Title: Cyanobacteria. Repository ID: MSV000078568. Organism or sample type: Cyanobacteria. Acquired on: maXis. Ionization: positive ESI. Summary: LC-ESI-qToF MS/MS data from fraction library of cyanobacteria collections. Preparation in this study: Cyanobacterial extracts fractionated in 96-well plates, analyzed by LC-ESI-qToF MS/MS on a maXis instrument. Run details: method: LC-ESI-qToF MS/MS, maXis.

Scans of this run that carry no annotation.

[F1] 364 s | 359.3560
357.205:100 301.139:68 239.042:23 158.967:21 297.190:21 221.144:21 321.208:18 302.143:18 357.145:17 191.178:15 233.151:15 288.924:15 263.158:14 309.187:14 316.161:14 357.254:13

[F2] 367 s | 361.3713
359.217:100 301.140:79 302.142:17 303.237:13 172.125:12 241.018:12 248.059:12 119.081:11 286.100:11 299.896:11 318.884:11 218.081:10 319.150:10 219.010:10 230.023:10 281.187:9 161.018:9 282.279:9 297.180:9 158.962:8 303.143:8 141.091:8 178.996:8

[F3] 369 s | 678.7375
401.224:100 661.459:47 247.203:46 302.081:46 165.111:44 384.181:41 241.104:41 361.196:39 469.888:37 167.101:36 441.238:36 291.239:35 305.135:34 221.136:33 291.157:33 494.259:33 541.238:33 283.176:30 661.427:30 251.137:30 407.174:30 274.026:29 380.174:29 611.335:29 621.283:29 375.159:28 614.971:28 160.133:27 207.132:27 277.118:27 545.133:27 163.988:27 347.223:27 363.250:27 400.209:27 337.134:26

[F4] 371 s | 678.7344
401.229:100 301.148:60 402.227:48 661.457:47 359.215:40 161.013:37 305.247:36 339.196:35 341.004:34 133.084:34 291.232:33 199.097:32 247.203:31 257.049:31 147.077:30 387.335:30 149.134:30 271.844:30 204.151:28 291.150:28 363.152:28 549.491:28 597.327:28 277.155:27 394.890:27 393.113:26 393.247:26 401.927:26 304.163:26 408.858:26 292.153:25 347.219:25 363.231:24 371.170:24 597.084:24 265.164:23

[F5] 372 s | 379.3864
301.141:100 191.105:29 361.237:21 302.143:21 377.229:18 291.160:14 249.142:13 319.145:13 221.166:10 277.113:10 338.125:10 139.078:10 109.102:9 179.106:9 250.958:9 137.055:9 201.079:8 245.111:8 301.042:8 278.187:8 336.132:8 316.145:8 195.125:8 207.136:8 156.113:8 301.263:8 303.140:8 142.958:7 192.106:7 360.220:7 235.160:7 261.143:7 154.959:7 361.271:7 131.089:7 99.979:7

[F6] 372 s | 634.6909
359.219:100 618.426:64 301.132:58 121.064:57 357.202:52 543.395:49 393.110:46 315.190:45 291.226:44 617.429:44 314.033:43 226.956:42 247.196:41 361.188:41 425.226:41 491.276:41 158.965:40 248.208:40 341.206:40 398.891:40 304.949:39 325.762:38 358.204:38 209.114:37 323.213:37 511.367:37 572.766:37 293.226:36 319.192:36 470.063:36 267.164:35 316.201:35 628.897:35 317.249:34 342.213:34 553.306:33

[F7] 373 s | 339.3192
301.141:100 273.190:61 337.229:53 193.120:41 337.199:39 139.110:39 320.230:38 133.065:31 302.145:30 249.150:30 291.194:28 293.217:27 251.160:26 301.216:23 230.202:23 239.166:22 319.223:21 123.122:19 194.123:19 195.136:19 247.212:19 93.070:19 171.118:19 125.097:19 149.130:19 157.102:19 301.696:19 153.051:18 199.146:18 216.170:18 289.217:18 107.087:18 141.130:18 207.142:18 295.169:18 167.148:17

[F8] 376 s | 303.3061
301.139:100 301.213:69 133.099:34 145.104:32 159.113:25 214.170:24 151.029:22 243.221:22 211.145:21 255.178:21 257.900:21 301.247:20 160.096:20 221.116:20 253.221:20 232.985:19 287.197:19 173.131:19 205.125:18 213.165:17 215.180:17 256.779:17 259.202:17 149.128:17 199.134:17 243.165:17 290.860:17 241.156:16 132.098:16 237.165:16 251.157:16 300.978:16 147.082:15 189.168:15 285.177:15 105.066:15

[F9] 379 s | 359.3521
311.162:100 357.205:47 312.163:46 339.195:19 341.205:19 279.191:16 189.090:16 300.159:16 269.147:15 297.199:14 153.051:12 230.128:12 235.133:12 241.140:11 173.138:11 208.114:10 315.189:10 356.906:10 96.073:10 119.097:10 229.121:10 321.208:10 139.847:10 143.094:10 199.123:10 214.134:10 167.074:9 226.955:9 288.152:9 46.031:9 147.113:9 357.331:9 105.068:9 270.155:9 302.183:9 316.156:9

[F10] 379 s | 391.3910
389.305:100 343.232:77 356.087:69 361.877:68 306.171:65 349.175:65 149.023:63 150.030:60 257.159:58 278.098:58 253.208:56 373.233:56 164.043:55 258.206:55 353.396:55 335.291:54 265.100:53 372.204:53 389.180:53 167.105:51 126.985:50 321.885:50 326.183:49 349.026:47 370.153:47 166.077:46 289.176:46 311.078:46 321.200:46 329.208:46 389.268:42 305.173:40

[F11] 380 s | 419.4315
110.102:100 156.118:100 119.091:95 417.252:88 247.122:86 149.020:83 328.144:81 373.272:78 139.069:76 207.074:75 306.885:75 345.200:73 377.172:73 149.091:71 217.161:68 357.203:68 361.907:68 226.954:66 327.136:66 393.865:66 195.065:64 286.937:64 159.113:63 324.227:63 362.123:63 417.207:63 343.221:61 214.848:59 298.181:59 360.229:59 417.300:59 197.135:56 405.256:53

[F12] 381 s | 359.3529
311.162:100 357.201:98 339.191:28 134.067:28 321.194:28 313.163:28 312.163:25 299.156:21 158.962:21 229.118:20 153.050:19 323.664:18 283.166:18 263.169:17 277.216:15 195.106:15 140.044:15 165.091:15 216.083:15 350.242:15 194.115:14 213.121:14 270.156:14 233.109:13 275.090:13 285.148:13 328.166:13 201.087:13 202.104:13 256.106:13 280.162:13 316.948:13 164.989:13 226.953:13 267.132:12 289.924:12
